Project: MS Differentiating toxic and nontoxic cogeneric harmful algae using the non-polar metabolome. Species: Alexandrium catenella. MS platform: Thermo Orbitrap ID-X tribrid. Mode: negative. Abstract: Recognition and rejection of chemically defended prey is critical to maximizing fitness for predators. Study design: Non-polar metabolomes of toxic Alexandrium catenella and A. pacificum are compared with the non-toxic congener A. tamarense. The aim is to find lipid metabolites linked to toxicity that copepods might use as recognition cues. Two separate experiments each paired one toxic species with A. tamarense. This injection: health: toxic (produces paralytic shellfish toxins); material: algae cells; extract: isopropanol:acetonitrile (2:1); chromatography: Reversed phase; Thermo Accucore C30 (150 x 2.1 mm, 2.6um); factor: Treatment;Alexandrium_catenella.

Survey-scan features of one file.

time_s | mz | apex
50 | 353.116 | 1.2e5
50 | 469.164 | 1.2e5
50 | 377.160 | 1.2e5
50 | 345.111 | 1.2e5
50 | 411.158 | 1.1e5
50 | 463.211 | 1.0e5
50 | 315.058 | 1.0e5
50 | 367.072 | 9.9e4
50 | 389.093 | 9.8e4
50 | 333.092 | 8.9e4
51 | 355.131 | 3.8e5
51 | 309.135 | 3.2e5
51 | 409.101 | 2.8e5
51 | 421.127 | 2.7e5
51 | 357.147 | 2.5e5
51 | 352.140 | 2.5e5
51 | 535.152 | 2.5e5
51 | 491.162 | 2.4e5
51 | 353.137 | 2.0e5
51 | 777.326 | 2.0e5
51 | 377.137 | 1.9e5
51 | 577.242 | 1.9e5
51 | 241.108 | 1.9e5
51 | 381.132 | 1.9e5
51 | 523.152 | 1.9e5
51 | 423.158 | 1.8e5
51 | 241.758 | 1.8e5
51 | 417.132 | 1.7e5
51 | 521.154 | 1.5e5
51 | 521.173 | 1.4e5
51 | 291.101 | 1.3e5
51 | 276.954 | 1.2e5
51 | 261.090 | 1.2e5
51 | 292.083 | 1.1e5
51 | 421.143 | 1.1e5
51 | 491.125 | 1.1e5
51 | 758.348 | 1.1e5
51 | 383.163 | 9.1e4
51 | 404.156 | 9.0e4
51 | 353.160 | 3.1e5
